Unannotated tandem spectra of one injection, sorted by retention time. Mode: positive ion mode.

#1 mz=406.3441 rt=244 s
310.149   0.137
370.145   0.141
371.167   0.037
388.141   1.000
389.135   0.179

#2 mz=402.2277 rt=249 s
140.043   0.066
150.048   0.043
168.052   0.064
186.066   0.086
188.062   0.048
196.027   0.057
214.031   0.395
226.079   0.221
227.145   0.053
232.043   0.887
233.028   0.072
244.132   0.113
302.130   0.043
320.078   0.043
324.137   0.045
348.175   0.064
366.146   0.200
367.109   0.048
382.161   0.239
383.100   0.093
384.143   1.000
385.121   0.224

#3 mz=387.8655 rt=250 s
170.074   0.212
184.071   0.068
214.102   0.173
216.021   0.150
226.056   0.102
244.049   0.093
296.183   0.104
306.178   0.222
310.216   0.090
322.050   0.084
324.151   0.531
325.162   0.141
334.120   0.075
342.086   0.208
343.097   0.107
350.159   0.066
352.144   0.264
353.232   0.118
368.138   0.623
369.104   0.173
370.131   1.000
371.157   0.312

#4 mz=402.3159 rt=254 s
158.990   0.047
168.010   0.036
186.066   0.101
195.952   0.037
214.019   0.260
214.970   0.031
226.136   0.106
232.047   0.753
233.000   0.069
324.100   0.045
348.154   0.038
366.221   0.097
383.160   0.164
384.147   1.000
385.096   0.255

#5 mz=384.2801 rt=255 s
140.046   0.033
157.063   0.042
158.059   0.101
167.031   0.252
168.051   0.037
213.037   0.395
214.048   0.039
226.206   0.048
258.028   0.084
320.116   0.033
322.149   0.122
337.200   0.048
347.135   0.053
348.126   0.270
349.130   0.038
364.192   0.055
365.123   0.142
365.747   0.030
366.128   1.000
367.127   0.227
368.172   0.076

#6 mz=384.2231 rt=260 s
158.144   0.038
167.035   0.205
213.031   0.378
214.034   0.031
226.082   0.063
240.025   0.032
304.200   0.033
306.156   0.034
319.228   0.052
320.175   0.083
322.138   0.046
324.171   0.034
338.205   0.033
347.139   0.070
348.200   0.173
349.159   0.067
364.100   0.083
365.120   0.201
366.150   1.000
367.162   0.354
368.154   0.031

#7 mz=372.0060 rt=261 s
182.091   0.079
202.060   0.068
294.147   0.036
308.143   0.085
312.151   0.178
313.214   0.032
326.159   1.000
327.161   0.162
336.168   0.096
352.164   0.312
353.156   0.093
354.115   0.092

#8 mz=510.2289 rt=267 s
343.091   1.000
344.081   0.230
426.112   0.052
427.102   0.438
428.070   0.104

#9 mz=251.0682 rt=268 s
114.989   0.173
117.010   0.418
118.022   0.446
119.105   0.049
132.989   0.158
147.053   0.281
157.166   0.043
174.962   1.000
175.183   0.739
186.988   0.183
191.022   0.621
206.959   0.340
212.988   0.158
230.865   0.315
231.176   0.438
232.116   0.240
233.081   0.902

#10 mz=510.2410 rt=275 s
249.053   0.085
266.927   0.062
282.007   0.113
285.020   0.082
338.977   0.069
343.123   1.000
344.079   0.212
376.143   0.099
425.119   0.061
427.123   0.656
428.135   0.246
428.840   0.074
429.130   0.641
446.148   0.081
447.106   0.208
448.139   0.089
476.142   0.058
490.179   0.201
491.143   0.231
492.144   0.117
493.178   0.175
494.190   0.106

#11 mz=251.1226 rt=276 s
117.108   0.154
131.105   0.153
157.067   0.141
159.056   0.701
161.052   0.289
171.041   0.082
173.032   0.087
175.047   0.105
187.075   1.000
188.025   0.179
189.064   0.595
190.057   0.114
199.042   0.119
203.999   0.281
205.071   0.125
206.105   0.092
216.022   0.088
219.074   0.189
221.082   0.430
231.036   0.479
232.088   0.162
233.051   0.108

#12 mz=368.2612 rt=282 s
288.139   0.033
304.148   0.057
320.158   0.032
322.141   0.135
323.145   0.042
330.103   0.038
332.098   0.073
348.143   0.156
349.157   0.099
350.149   1.000
351.152   0.221

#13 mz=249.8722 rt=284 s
131.167   0.429
138.037   0.263
157.149   0.182
159.047   0.554
161.043   0.308
170.990   0.130
173.022   0.239
175.081   0.166
187.095   0.298
188.088   0.178
189.080   1.000
189.916   0.458
191.080   0.161
203.015   0.431
204.036   0.130
206.084   0.245
218.931   0.234
221.050   0.347
227.178   0.145
230.078   0.257
231.051   0.644
232.047   0.470

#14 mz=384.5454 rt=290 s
157.083   0.075
158.087   0.236
213.048   0.091
226.156   0.076
232.035   0.185
258.011   0.071
303.172   0.113
320.178   0.133
321.108   0.233
322.095   0.167
324.116   0.086
331.102   0.105
339.130   0.167
340.145   0.070
347.100   0.112
348.135   0.073
349.069   0.295
356.063   0.107
365.101   0.396
366.173   1.000
367.083   0.689
368.175   0.239

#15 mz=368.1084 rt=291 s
124.140   0.030
141.114   0.229
142.130   0.042
153.060   0.040
197.066   0.124
221.045   0.099
237.011   0.266
238.065   0.030
263.081   0.032
281.089   0.098
283.133   0.047
304.170   0.051
321.158   0.068
322.174   0.059
331.065   0.060
332.130   0.035
348.174   0.277
349.119   0.332
350.143   1.000
351.143   0.189

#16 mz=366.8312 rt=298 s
139.015   0.061
141.065   0.087
149.131   0.076
191.019   0.212
195.004   0.090
209.077   0.166
221.026   0.664
227.067   0.286
237.002   0.363
303.026   0.096
304.202   0.066
308.170   0.169
321.146   0.064
323.018   0.063
330.180   0.099
331.209   0.070
332.059   0.090
332.220   0.062
347.086   0.357
348.105   0.363
349.126   0.318
350.127   1.000

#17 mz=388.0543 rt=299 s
172.080   0.031
198.091   0.040
202.047   0.300
203.109   0.031
216.041   0.135
232.057   0.275
233.021   0.037
244.016   0.176
262.058   1.000
263.028   0.074
264.049   0.372
265.073   0.170
328.143   0.201
342.159   0.177
343.138   0.033
350.113   0.070
359.154   0.048
368.148   0.124
369.054   0.054
370.131   0.505
371.124   0.127

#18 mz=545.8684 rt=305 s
282.038   0.132
298.999   0.089
299.993   0.378
301.025   0.109
315.102   0.162
316.991   0.089
401.982   0.088
440.178   0.098
456.105   0.148
472.124   0.141
473.153   0.138
490.167   0.230
508.098   0.116
509.124   0.084
510.137   0.379
511.129   0.187
514.101   0.123
516.206   0.095
526.107   1.000
527.128   0.416
528.100   0.799
529.042   0.400

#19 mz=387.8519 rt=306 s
160.035   0.067
160.995   0.086
202.013   0.090
218.018   0.068
232.049   0.089
249.047   0.327
262.030   0.192
275.156   0.195
290.071   0.072
328.094   0.072
332.101   0.087
342.201   0.119
350.088   0.293
351.081   0.126
352.138   0.203
352.851   0.088
353.118   0.068
355.147   0.071
368.133   1.000
369.129   0.288
370.161   0.508
371.059   0.302

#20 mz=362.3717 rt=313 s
131.075   0.056
136.048   0.096
199.101   0.127
217.076   1.000
218.070   0.092
326.367   0.085
327.042   0.792
328.009   0.131
344.123   0.046
344.387   0.036
344.997   0.310

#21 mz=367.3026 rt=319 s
121.137   0.035
153.106   0.040
221.022   0.246
237.041   1.000
238.032   0.104
280.957   0.068
286.169   0.046
302.021   0.030
304.056   0.039
308.179   0.030
320.182   0.043
321.107   0.055
323.150   0.036
330.133   0.056
331.063   0.041
332.073   0.037
348.020   0.073
348.187   0.054
349.110   0.138
350.137   0.132

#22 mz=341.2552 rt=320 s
115.055   0.066
135.107   0.052
153.013   0.055
170.968   0.127
171.142   0.043
181.099   0.085
277.076   0.034
305.108   0.112
322.049   0.044
323.109   1.000
324.101   0.207

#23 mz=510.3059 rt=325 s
198.004   0.092
216.977   0.103
217.751   0.054
236.024   0.049
282.002   1.000
283.002   0.170
284.032   0.227
285.019   0.043
286.051   0.103
325.164   0.034
341.138   0.084
368.035   0.036
381.963   0.051
408.070   0.245
409.040   0.073
420.162   0.052
424.016   0.067
426.091   0.058
427.105   0.098
428.097   0.034
492.062   0.187
493.072   0.069

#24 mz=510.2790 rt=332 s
198.013   0.122
217.014   0.067
282.006   1.000
282.978   0.148
284.058   0.134
286.052   0.110
323.113   0.073
341.117   0.083
355.078   0.069
382.002   0.047
400.142   0.047
408.109   0.154
409.141   0.143
424.114   0.054
425.116   0.063
426.089   0.086
427.081   0.176
474.157   0.049
491.121   0.114
491.750   0.050
492.115   0.428
493.081   0.260

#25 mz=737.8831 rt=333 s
282.063   0.141
365.094   1.000
366.097   0.772
367.093   0.575
368.081   0.084
377.135   0.032
393.098   0.672
394.107   0.661
395.113   0.419
396.111   0.132
427.089   0.078
501.027   0.032
508.053   0.071
509.030   0.044
510.060   0.337
675.147   0.038
718.171   0.081
719.118   0.074
720.055   0.067

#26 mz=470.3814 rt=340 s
225.110   0.076
226.036   0.077
243.022   0.076
244.089   0.097
264.116   0.074
372.240   0.102
379.210   0.078
388.174   0.249
389.163   0.090
390.262   0.156
406.213   0.151
407.198   0.117
409.017   0.090
416.199   0.224
417.218   0.108
434.251   0.603
435.200   0.181
436.166   0.150
451.166   0.416
452.245   1.000
453.193   0.523
454.135   0.276

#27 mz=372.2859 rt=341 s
144.104   0.136
156.066   0.090
202.046   0.855
257.089   0.100
261.103   0.096
285.117   0.099
293.178   0.101
307.091   0.138
317.088   0.145
318.136   0.090
319.071   0.651
325.061   0.093
326.136   0.184
335.099   0.346
336.051   0.213
337.072   0.542
341.048   0.096
343.094   0.089
352.133   0.460
353.095   1.000
354.115   0.696
355.132   0.154

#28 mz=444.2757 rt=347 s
267.172   0.041
403.030   0.030
407.243   0.069
408.163   0.031
424.184   0.042
425.314   0.344
426.175   1.000
427.162   0.250

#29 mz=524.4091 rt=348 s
322.117   0.181
323.148   0.041
362.216   0.046
370.148   0.413
371.133   0.078
386.149   0.077
388.146   0.183
404.188   0.341
405.204   0.071
446.292   0.046
470.056   0.030
488.202   0.055
505.138   0.084
506.183   1.000
507.192   0.289
508.174   0.122

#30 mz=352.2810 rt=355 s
126.046   1.000
127.079   0.105
181.994   0.070
209.026   0.033
221.013   0.039
247.014   0.081
289.088   0.066
305.161   0.031
307.088   0.116
308.060   0.058
316.153   0.309
317.095   0.121
333.137   0.118
334.099   0.667
335.112   0.169

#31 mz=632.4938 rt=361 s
349.104   0.105
388.175   0.049
444.127   0.045
578.232   0.040
596.218   0.198
597.232   0.062
614.211   1.000
615.190   0.336
616.217   0.063

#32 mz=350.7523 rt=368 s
153.026   0.037
221.044   1.000
222.009   0.112
239.043   0.266
307.053   0.186
308.072   0.042

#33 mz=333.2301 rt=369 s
113.139   0.048
159.053   0.062
176.008   0.095
201.961   0.058
202.918   0.120
208.990   0.049
211.240   0.053
213.053   0.058
256.072   0.058
270.178   0.058
271.036   0.049
272.057   0.049
285.978   0.105
297.142   0.093
298.206   0.064
310.998   0.094
313.141   0.489
314.077   0.221
315.139   0.292
316.096   1.000
317.077   0.161
330.303   0.048

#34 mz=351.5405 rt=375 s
126.066   1.000
127.104   0.044
136.073   0.057
182.004   0.114
288.111   0.045
306.147   0.035
316.129   0.323
317.148   0.041
334.096   0.296
335.094   0.038

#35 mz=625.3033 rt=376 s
364.080   0.054
460.078   0.134
461.193   0.046
462.118   0.098
463.169   0.050
488.128   1.000
489.121   0.341
490.179   0.055
606.052   0.050
608.258   0.049

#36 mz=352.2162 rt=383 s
126.061   1.000
136.052   0.109
163.034   0.056
176.023   0.063
181.132   0.077
181.998   0.074
221.069   0.094
239.075   0.071
247.064   0.101
265.054   0.143
288.114   0.211
306.171   0.069
307.083   0.057
316.141   0.377
317.158   0.064
331.938   0.067
332.139   0.064
332.669   0.090
333.135   0.167
334.098   0.640
335.137   0.118
341.174   0.061

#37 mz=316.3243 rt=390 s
125.111   0.112
139.084   0.056
149.050   0.088
175.011   0.104
175.988   1.000
176.993   0.112
190.964   0.073
202.022   0.113
202.996   0.133
204.035   0.056
208.177   0.062
218.091   0.069
241.022   0.058
244.019   0.092
269.085   0.058
271.196   0.069
272.103   0.239
296.161   0.184
297.115   0.404
298.114   0.295
299.140   0.109
300.178   0.095

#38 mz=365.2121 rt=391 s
121.019   0.078
139.035   0.062
191.116   0.046
209.070   1.000
210.099   0.091
233.043   0.039
236.997   0.091
251.045   0.046
279.065   0.108
307.241   0.031
322.121   0.038
335.052   0.046
345.193   0.437
346.115   0.273
347.130   0.217
354.117   0.038

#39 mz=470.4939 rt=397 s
151.984   0.034
192.043   0.044
208.068   0.043
209.083   0.039
226.108   0.161
236.124   0.034
238.054   0.082
244.049   0.171
254.070   0.182
264.016   0.101
282.080   0.142
300.106   0.400
301.091   0.053
434.225   0.197
435.253   0.064
452.249   1.000
453.250   0.289
454.158   0.035

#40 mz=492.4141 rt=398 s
248.079   0.302
249.074   0.264
266.106   0.573
267.127   0.075
322.038   0.082
346.960   0.047
350.142   0.128
363.272   0.057
368.175   0.084
391.179   0.041
402.238   0.079
412.192   1.000
413.193   0.303
456.143   0.054
457.257   0.070
464.137   0.068
472.953   0.041
473.312   0.096
474.209   0.396
475.176   0.049
476.128   0.060
483.178   0.046

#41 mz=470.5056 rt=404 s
208.132   0.045
226.131   0.159
236.094   0.083
238.105   0.054
244.075   0.181
254.135   0.086
264.077   0.062
282.100   0.104
300.110   0.370
312.225   0.035
406.212   0.033
424.262   0.061
425.172   0.044
434.193   0.178
435.242   0.055
436.260   0.035
451.222   0.054
452.223   1.000
453.181   0.268
454.184   0.077

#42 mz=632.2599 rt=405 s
370.175   0.067
388.139   0.062
444.144   0.117
568.275   0.032
586.264   0.079
587.305   0.032
596.239   0.033
614.217   1.000
615.216   0.367
616.236   0.065

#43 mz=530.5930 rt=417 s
163.128   0.131
177.081   0.150
181.088   0.117
189.042   0.108
191.032   0.133
194.998   0.161
197.075   0.087
209.052   0.117
223.120   0.195
241.053   0.413
259.036   0.319
269.049   0.429
287.072   0.844
288.107   0.089
304.073   1.000
305.120   0.187
342.088   0.435
360.169   0.269
494.256   0.115
511.309   0.098
512.188   0.745
513.155   0.198

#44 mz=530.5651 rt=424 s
170.036   0.351
171.161   0.181
177.008   0.118
241.068   0.265
259.015   0.214
287.055   0.897
288.038   0.315
303.095   0.113
304.127   0.434
305.098   0.133
358.084   0.224
360.099   0.180
385.175   0.259
465.205   0.954
466.203   0.365
486.123   0.220
493.131   0.157
495.162   0.135
511.189   0.467
512.209   1.000
513.165   0.304
514.166   0.296

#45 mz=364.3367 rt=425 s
139.065   0.040
148.037   0.138
149.103   0.038
153.122   0.071
154.022   0.034
194.017   0.667
195.012   0.071
202.035   0.053
246.991   0.040
249.055   0.114
251.045   0.198
252.189   0.033
273.015   0.039
300.084   0.059
318.104   0.036
328.098   0.084
336.097   0.041
344.130   0.051
345.138   0.058
346.146   1.000
347.156   0.134
354.084   0.038

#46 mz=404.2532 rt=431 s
178.084   0.078
340.175   0.071
358.153   0.033
368.172   0.206
369.202   0.060
386.140   1.000
387.149   0.210

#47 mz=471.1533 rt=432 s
192.148   0.036
208.129   0.035
226.137   0.195
227.154   0.034
236.132   0.079
238.106   0.104
244.119   0.247
245.131   0.062
254.127   0.156
255.109   0.043
264.141   0.056
282.108   0.213
283.082   0.032
300.115   0.389
301.074   0.070
425.266   0.035
434.250   0.086
442.256   0.117
452.236   1.000
453.207   0.333
454.213   0.043

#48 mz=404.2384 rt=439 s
200.000   0.038
209.070   0.056
230.049   0.088
244.178   0.036
291.057   0.030
293.070   0.032
301.120   0.052
324.094   0.057
340.088   0.057
345.153   0.052
357.124   0.031
358.184   0.066
359.182   0.069
367.328   0.030
368.138   0.205
385.130   0.122
386.159   1.000
387.204   0.076
388.143   0.034

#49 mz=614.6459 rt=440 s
352.123   0.032
370.138   0.047
371.141   0.036
372.244   0.042
388.152   0.036
406.193   0.030
408.220   0.031
426.125   0.164
427.173   0.033
498.237   0.035
534.263   0.069
550.208   0.043
568.129   0.036
578.193   0.167
579.157   0.080
580.161   0.048
596.206   1.000
597.211   0.316
598.175   0.138

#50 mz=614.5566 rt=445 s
306.133   0.072
354.148   0.194
370.153   0.140
372.190   0.185
388.198   0.084
426.168   0.212
427.101   0.073
444.118   0.248
462.160   0.073
534.259   0.047
550.203   0.059
552.267   0.058
568.092   0.055
570.214   0.062
578.155   0.140
579.176   0.084
580.185   0.078
594.291   0.046
595.116   0.090
596.202   1.000
597.159   0.321
598.193   0.346

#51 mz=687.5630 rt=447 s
397.306   0.141
412.182   1.000
413.165   0.213
423.212   0.107
460.042   0.126
461.259   0.118
462.004   0.127
505.109   0.125
542.196   0.609
543.166   0.130
555.136   0.539
556.293   0.241
624.085   0.207
626.259   0.207
642.115   0.113
650.343   0.117
656.208   0.260
668.150   0.625
668.394   0.218
669.251   0.717
670.202   0.599
671.280   0.203

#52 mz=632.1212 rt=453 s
203.011   0.048
324.138   0.050
377.197   0.050
379.181   0.040
395.161   0.045
404.198   0.044
406.106   0.062
442.108   0.042
444.141   0.043
456.076   0.056
460.140   0.063
530.223   0.048
584.254   0.066
585.176   0.038
594.209   0.185
595.088   0.048
596.204   0.069
597.159   0.055
612.195   1.000
613.224   0.328
614.177   0.552
615.229   0.181

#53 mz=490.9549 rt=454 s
213.994   0.094
291.062   0.107
304.101   0.129
342.137   0.215
346.115   0.111
347.139   0.196
372.219   0.051
384.165   0.146
390.127   0.473
391.112   0.109
401.156   0.052
418.098   0.070
429.214   1.000
430.210   0.296
444.200   0.075
456.203   0.053
461.226   0.442
462.256   0.136
471.211   0.331
472.104   0.064
473.122   0.123
474.070   0.190

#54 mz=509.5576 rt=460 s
247.153   0.048
283.180   0.048
301.150   0.060
311.126   0.048
317.165   0.031
346.125   0.342
347.124   0.069
362.236   0.122
365.162   0.064
410.146   0.772
411.136   0.221
438.168   0.054
464.208   0.230
465.192   0.102
481.226   1.000
482.198   0.242
491.176   0.031

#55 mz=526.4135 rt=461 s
264.033   0.054
282.125   0.208
284.170   0.063
290.121   0.080
299.002   0.057
300.088   0.512
301.068   0.146
308.123   0.088
338.106   0.202
340.102   0.049
356.120   0.789
357.194   0.176
358.159   0.065
462.119   0.048
480.203   0.085
484.274   0.048
491.267   0.074
498.238   0.323
499.315   0.075
508.224   1.000
509.218   0.683
510.241   0.233

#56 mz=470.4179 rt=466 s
192.089   0.048
209.078   0.062
226.127   0.169
227.112   0.033
236.078   0.046
238.164   0.065
244.130   0.354
245.082   0.040
254.079   0.101
264.067   0.064
282.071   0.125
300.076   0.383
301.166   0.049
434.171   0.112
435.179   0.056
442.235   0.139
451.120   0.073
452.233   1.000
453.230   0.282
454.204   0.054

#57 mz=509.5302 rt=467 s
219.092   0.045
247.073   0.047
265.067   0.078
283.073   0.206
301.156   0.040
311.115   0.057
346.146   0.189
347.076   0.081
362.146   0.124
365.175   0.052
410.140   0.848
411.142   0.254
438.086   0.040
464.180   0.206
467.099   0.192
468.082   0.042
481.189   1.000
482.164   0.301
490.276   0.064
491.150   0.591
492.136   0.267
493.232   0.128

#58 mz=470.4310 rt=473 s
191.084   0.132
192.130   0.077
209.038   0.215
225.087   0.062
226.106   0.156
244.078   0.211
254.099   0.175
282.054   0.138
283.035   0.061
300.096   0.381
357.121   0.072
407.237   0.062
417.156   0.092
433.156   0.096
434.231   0.131
435.185   0.175
442.256   0.104
451.252   0.258
452.222   1.000
452.697   0.063
453.167   0.581
454.124   0.059

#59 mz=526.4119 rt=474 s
249.078   0.115
264.204   0.030
282.123   0.192
299.047   0.226
300.142   0.575
301.140   0.077
308.183   0.040
338.155   0.289
339.115   0.056
340.197   0.033
356.119   0.514
357.151   0.111
462.313   0.038
480.237   0.095
498.268   0.226
499.274   0.052
508.229   1.000
509.222   0.274
510.164   0.063

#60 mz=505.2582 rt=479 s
176.037   0.072
188.079   0.064
233.037   0.086
261.023   0.101
279.143   1.000
280.179   0.156
289.078   0.236
328.171   0.137
335.129   0.205
346.166   0.857
347.167   0.105
358.196   0.083
393.063   0.065
444.272   0.061
459.261   0.298
469.094   0.167
476.267   0.070
486.103   0.104
487.191   0.756
488.147   0.263
488.318   0.081
489.153   0.135

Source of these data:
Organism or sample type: Fungi
MS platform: amaZon X
Preparation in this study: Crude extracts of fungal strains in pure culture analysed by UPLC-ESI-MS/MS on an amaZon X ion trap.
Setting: root endosphere isolate
Material: crude extract of pure fungal culture
Method: UPLC-ESI-MS/MS, amaZon X
Data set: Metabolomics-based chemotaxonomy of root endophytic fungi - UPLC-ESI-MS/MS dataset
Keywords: Endophytes, Fungi
